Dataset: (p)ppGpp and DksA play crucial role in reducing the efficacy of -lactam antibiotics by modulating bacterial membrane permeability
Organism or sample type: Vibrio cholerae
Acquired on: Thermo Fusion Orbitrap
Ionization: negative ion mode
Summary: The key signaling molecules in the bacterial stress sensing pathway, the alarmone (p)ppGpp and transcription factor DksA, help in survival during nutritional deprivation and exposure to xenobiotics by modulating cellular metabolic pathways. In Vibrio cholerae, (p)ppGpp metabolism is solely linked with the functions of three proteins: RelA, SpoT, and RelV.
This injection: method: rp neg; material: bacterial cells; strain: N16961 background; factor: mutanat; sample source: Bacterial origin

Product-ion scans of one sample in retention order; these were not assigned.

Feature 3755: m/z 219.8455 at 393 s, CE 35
59.5265 (34), 67.1715 (35), 94.2643 (35), 98.5548 (37), 99.4245 (33), 107.3210 (35), 110.4516 (38), 124.3712 (39), 135.4226 (34), 173.5548 (100), 187.9648 (44), 190.6407 (36)

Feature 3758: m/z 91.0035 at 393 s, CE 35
70.0843 (87), 70.4567 (85), 75.0664 (100)

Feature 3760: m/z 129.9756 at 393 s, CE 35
61.9881 (100)

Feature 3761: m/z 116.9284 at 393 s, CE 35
73.0290 (16), 73.9456 (5), 99.9255 (100), 116.9282 (74)

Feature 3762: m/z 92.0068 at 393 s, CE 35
54.2532 (85), 58.4917 (100), 67.9243 (94), 81.1872 (100)

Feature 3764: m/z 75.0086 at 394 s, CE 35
52.3037 (23), 52.7687 (21), 55.9975 (21), 61.8962 (20), 61.9136 (24), 65.5449 (23), 75.0082 (100)

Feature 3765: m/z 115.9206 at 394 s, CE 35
52.8631 (37), 64.8238 (43), 87.7908 (42), 91.6489 (44), 99.9253 (100), 115.9202 (57)

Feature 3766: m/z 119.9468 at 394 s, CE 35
61.9880 (100), 74.0263 (7), 79.0230 (9), 95.0074 (7)

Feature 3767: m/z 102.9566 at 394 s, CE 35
57.8426 (100), 65.3778 (88), 77.9114 (89)

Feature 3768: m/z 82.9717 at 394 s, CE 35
57.2696 (95), 62.8342 (100), 66.1578 (92), 66.5073 (95)

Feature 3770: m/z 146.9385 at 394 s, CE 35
61.9881 (100)

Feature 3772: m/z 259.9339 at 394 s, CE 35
61.9881 (100), 100.0763 (18), 190.0797 (15), 191.9459 (26), 221.8419 (19), 233.1161 (14)

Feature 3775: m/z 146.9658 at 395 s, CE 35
61.9881 (100)

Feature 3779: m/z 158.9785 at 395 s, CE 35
56.8947 (12), 68.9954 (12), 102.9884 (100), 130.9833 (75), 149.1708 (10)

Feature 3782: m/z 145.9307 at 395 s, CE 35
58.9572 (19), 61.9881 (100), 99.1182 (18), 125.0723 (22)

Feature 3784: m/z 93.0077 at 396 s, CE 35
63.1232 (71), 64.1645 (100), 72.6863 (74), 86.1667 (82)

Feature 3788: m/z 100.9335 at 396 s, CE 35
57.4922 (79), 63.9604 (78), 65.9599 (100), 77.7863 (77), 87.2352 (76)

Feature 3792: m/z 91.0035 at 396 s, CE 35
58.1255 (93), 59.9886 (95), 60.6988 (100), 63.5747 (95), 64.1374 (97), 71.4527 (98), 71.4783 (96)

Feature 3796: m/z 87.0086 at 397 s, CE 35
60.9569 (100), 64.7712 (93), 68.1005 (98), 75.5328 (96), 79.9054 (90)

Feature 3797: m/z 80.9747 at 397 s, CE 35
55.6942 (86), 57.9976 (87), 63.6497 (89), 67.8340 (86), 68.1602 (91), 70.1442 (100)

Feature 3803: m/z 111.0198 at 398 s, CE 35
71.9999 (65), 78.9585 (58), 80.1105 (56), 99.1017 (48), 111.0198 (100)

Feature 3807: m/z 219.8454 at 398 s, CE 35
51.0281 (72), 134.0872 (93), 136.1754 (90), 146.0182 (67), 149.9781 (80), 149.9848 (88), 149.9989 (100), 150.0060 (96)

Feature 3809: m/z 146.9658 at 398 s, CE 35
61.9881 (100)

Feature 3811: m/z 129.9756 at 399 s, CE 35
61.9881 (100)

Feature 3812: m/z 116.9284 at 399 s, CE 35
56.9329 (5), 73.0291 (17), 99.9255 (100), 116.9282 (71)

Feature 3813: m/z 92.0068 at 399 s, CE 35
55.2508 (77), 56.5671 (100), 57.2245 (81), 81.2665 (77), 85.7279 (82), 87.9174 (97)

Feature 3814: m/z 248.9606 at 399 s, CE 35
51.0191 (5), 57.0574 (5), 61.9878 (6), 62.9630 (5), 86.0780 (6), 99.0123 (6), 110.0842 (5), 112.9853 (100), 177.8712 (5), 210.1397 (6)

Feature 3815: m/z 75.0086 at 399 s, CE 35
67.9733 (25), 75.0083 (100)

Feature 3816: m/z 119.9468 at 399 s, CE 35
59.9445 (7), 61.9881 (100), 71.9240 (7), 73.9379 (6), 101.0930 (6)

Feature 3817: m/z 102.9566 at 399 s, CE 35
50.9513 (78), 70.7903 (86), 71.9658 (93), 78.4040 (91), 86.9484 (100), 88.7236 (91)

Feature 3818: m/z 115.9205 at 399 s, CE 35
55.5384 (42), 62.1489 (51), 82.7031 (48), 84.8805 (42), 85.4501 (49), 97.5591 (46), 99.9254 (93), 103.1683 (53), 103.6763 (50), 115.9202 (100)

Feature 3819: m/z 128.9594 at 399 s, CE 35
53.2742 (80), 58.6175 (92), 68.8756 (81), 74.8390 (85), 85.7092 (73), 88.4992 (100), 108.9511 (73), 122.3226 (81)

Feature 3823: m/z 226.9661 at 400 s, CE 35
66.0079 (24), 76.0245 (19), 80.9513 (22), 86.9933 (26), 92.9953 (96), 102.9883 (59), 114.9881 (29), 130.9832 (100), 142.9920 (78), 146.1259 (24), 158.9779 (67), 162.9983 (58), 215.2266 (21)

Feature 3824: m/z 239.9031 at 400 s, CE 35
76.0182 (61), 96.9052 (69), 149.9691 (80), 149.9905 (100), 150.0126 (99), 150.0191 (75)

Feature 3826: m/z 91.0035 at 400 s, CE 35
50.4297 (89), 53.5183 (90), 65.3194 (99), 68.7714 (87), 69.7189 (100), 73.1720 (85)

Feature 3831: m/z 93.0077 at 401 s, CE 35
51.3701 (96), 62.1552 (100), 65.9488 (87), 69.0955 (90), 73.2671 (94), 76.8450 (92)

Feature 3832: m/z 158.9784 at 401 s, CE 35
68.9953 (18), 84.9805 (11), 102.9885 (100), 111.9524 (10), 123.8898 (10), 130.9834 (88), 139.9997 (11)

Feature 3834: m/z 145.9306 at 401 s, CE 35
52.6402 (18), 55.2933 (21), 61.9881 (100), 66.2432 (23), 93.8848 (19), 108.7009 (21), 119.1726 (20), 124.2222 (21), 129.5623 (21), 143.9362 (24)

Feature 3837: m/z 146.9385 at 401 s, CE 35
61.9881 (100)

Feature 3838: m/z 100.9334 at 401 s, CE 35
58.0902 (100), 67.9398 (79), 69.0403 (87), 85.9503 (75)

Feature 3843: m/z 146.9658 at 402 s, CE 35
61.9881 (100)

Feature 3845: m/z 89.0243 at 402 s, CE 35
72.3902 (17), 89.0241 (100)

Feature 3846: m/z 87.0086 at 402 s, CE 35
65.5618 (100), 69.0400 (100)

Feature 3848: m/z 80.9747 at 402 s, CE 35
54.4675 (96), 55.2893 (96), 55.5903 (100)

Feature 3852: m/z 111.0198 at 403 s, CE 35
55.4627 (74), 57.8468 (71), 76.8802 (74), 89.2128 (71), 103.1441 (84), 106.3473 (72), 111.0195 (100)

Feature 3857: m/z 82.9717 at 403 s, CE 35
51.1783 (90), 51.5875 (100), 64.3606 (74), 69.1091 (70)

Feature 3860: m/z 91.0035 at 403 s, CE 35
52.5193 (100), 54.6862 (96), 59.3689 (92), 59.6874 (97), 69.3862 (90), 74.1594 (90), 75.1792 (86)

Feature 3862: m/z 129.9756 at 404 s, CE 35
61.9881 (100)

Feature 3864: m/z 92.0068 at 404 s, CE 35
67.2846 (100), 82.4196 (98), 83.9704 (100), 85.6368 (94)

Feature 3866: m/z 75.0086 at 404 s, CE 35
51.0592 (23), 51.5382 (21), 72.6006 (18), 75.0085 (100)

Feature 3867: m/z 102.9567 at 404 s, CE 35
51.1173 (86), 65.9603 (91), 69.2632 (89), 83.4648 (82), 84.6109 (78), 92.8524 (80), 96.3721 (100)

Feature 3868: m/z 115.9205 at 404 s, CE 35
56.0640 (43), 59.0360 (46), 99.9255 (91), 115.9203 (100)

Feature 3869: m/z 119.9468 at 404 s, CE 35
53.2234 (7), 61.9881 (100), 72.0136 (7), 85.2051 (7), 87.1284 (7), 103.2984 (8)

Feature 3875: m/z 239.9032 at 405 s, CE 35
94.0434 (84), 106.8748 (70), 149.9864 (84), 150.0002 (100), 154.8330 (73), 182.0915 (70), 206.7911 (75)

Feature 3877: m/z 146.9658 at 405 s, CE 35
61.9881 (100)

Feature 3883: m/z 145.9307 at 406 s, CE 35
61.9881 (100), 75.4417 (20), 82.3471 (20), 93.4002 (22), 130.3656 (21), 137.7563 (22)

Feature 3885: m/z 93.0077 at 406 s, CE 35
60.1122 (90), 77.7465 (92), 78.2409 (83), 79.9247 (83), 81.1604 (100)

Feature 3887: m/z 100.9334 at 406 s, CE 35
51.1151 (89), 71.2047 (100), 73.4252 (100), 85.3941 (91), 87.0618 (89), 88.4479 (92), 91.2736 (98)

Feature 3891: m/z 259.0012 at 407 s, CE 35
61.9879 (51), 64.9341 (18), 102.9481 (100), 142.8415 (19), 146.9381 (60), 154.9918 (41), 169.9087 (17), 174.9982 (34)

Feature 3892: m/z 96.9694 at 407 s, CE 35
52.6783 (9), 68.7919 (9), 78.9587 (100), 79.9568 (45), 83.4929 (12)

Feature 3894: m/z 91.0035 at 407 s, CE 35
52.7174 (88), 53.6073 (75), 54.7642 (100), 57.4669 (82), 69.1979 (81), 71.5847 (86), 77.0222 (77), 83.0522 (72), 83.0552 (84), 84.2401 (93)

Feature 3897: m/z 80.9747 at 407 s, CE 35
52.0681 (95), 69.4767 (100)

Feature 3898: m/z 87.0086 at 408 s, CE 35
50.8607 (91), 57.6577 (100), 61.3579 (100), 77.9358 (94), 85.3581 (89)

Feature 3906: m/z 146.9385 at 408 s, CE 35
61.9881 (100)

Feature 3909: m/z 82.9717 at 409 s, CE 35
53.2445 (96), 63.1794 (92), 66.4226 (99), 73.5812 (100)

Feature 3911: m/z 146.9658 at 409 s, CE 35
61.9881 (100)

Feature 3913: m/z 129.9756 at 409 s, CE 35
61.9881 (100)

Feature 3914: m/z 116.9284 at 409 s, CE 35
57.9807 (5), 73.0292 (13), 81.0717 (5), 99.9255 (100), 108.0461 (5), 116.9283 (80)

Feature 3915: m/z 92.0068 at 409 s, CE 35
52.7437 (99), 69.8466 (100)

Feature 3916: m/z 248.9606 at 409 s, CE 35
60.3138 (6), 66.1462 (6), 71.4985 (6), 76.3687 (6), 92.9195 (7), 97.4059 (6), 112.9852 (100), 137.6844 (5), 154.2772 (6), 167.5119 (6), 210.3216 (6), 219.7146 (6), 221.4398 (6), 245.7011 (6)

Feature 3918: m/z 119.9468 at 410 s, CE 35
61.9881 (100), 66.0834 (6), 71.9134 (6), 76.0914 (6)

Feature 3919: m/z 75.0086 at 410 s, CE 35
51.2885 (28), 52.2866 (25), 53.2332 (24), 55.2214 (23), 55.4004 (29), 59.2103 (23), 68.7632 (22), 75.0083 (100)

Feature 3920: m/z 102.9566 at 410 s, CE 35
56.9781 (98), 59.9875 (100), 60.3794 (92), 62.5967 (84)

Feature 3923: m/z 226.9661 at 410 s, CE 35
50.9706 (17), 85.9641 (16), 92.9952 (58), 102.9883 (19), 130.9834 (100), 142.9920 (73), 158.9784 (47), 162.9982 (44), 205.1213 (17)
